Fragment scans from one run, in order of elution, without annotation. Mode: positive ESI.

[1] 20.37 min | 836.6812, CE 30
strong (>30%): 836.679
medium (5-30%): 88.112 92.965 451.450 156.078

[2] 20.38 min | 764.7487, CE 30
strong (>30%): 88.112 102.127

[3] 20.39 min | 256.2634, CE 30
strong (>30%): 256.263
medium (5-30%): 194.010 223.155

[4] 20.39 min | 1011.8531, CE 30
strong (>30%): 604.574 310.311 603.570 311.315
medium (5-30%): 111.117 592.574 965.092 262.098 324.331 590.567 125.133

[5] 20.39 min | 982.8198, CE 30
strong (>30%): 310.311 307.300 658.552 121.101 451.240
medium (5-30%): 401.228 173.084 218.097

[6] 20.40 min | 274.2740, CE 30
strong (>30%): 274.275
medium (5-30%): 159.506 110.831 129.670

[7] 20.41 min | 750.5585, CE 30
strong (>30%): 88.112

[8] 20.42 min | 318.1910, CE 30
strong (>30%): 298.185 197.034 99.044

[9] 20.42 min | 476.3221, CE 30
strong (>30%): 88.112 102.128
medium (5-30%): 52.173 90.982 137.794

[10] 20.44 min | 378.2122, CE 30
strong (>30%): 88.112 74.097 155.144 344.401

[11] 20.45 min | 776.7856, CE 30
strong (>30%): 102.128
medium (5-30%): 88.112
weak (<5%): 419.435 210.264

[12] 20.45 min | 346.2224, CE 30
strong (>30%): 88.112 102.128 74.096
medium (5-30%): 91.943

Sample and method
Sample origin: Caenorhabditis elegans
Instrument: Thermo Orbitrap ID-X Tribrid
Sample: medium: NGM plates with OP50, 51 mM NaCl; genotype: osm-8(dr170) mutant; material: whole worms (day 1 adults); time: day 1 adult; method: positive mode lipidomics, C18; chromatography: Reversed phase; Thermo Accucore Vanquish C18+ UHPLC (100 x 2.1mm, 1.5um)
Title: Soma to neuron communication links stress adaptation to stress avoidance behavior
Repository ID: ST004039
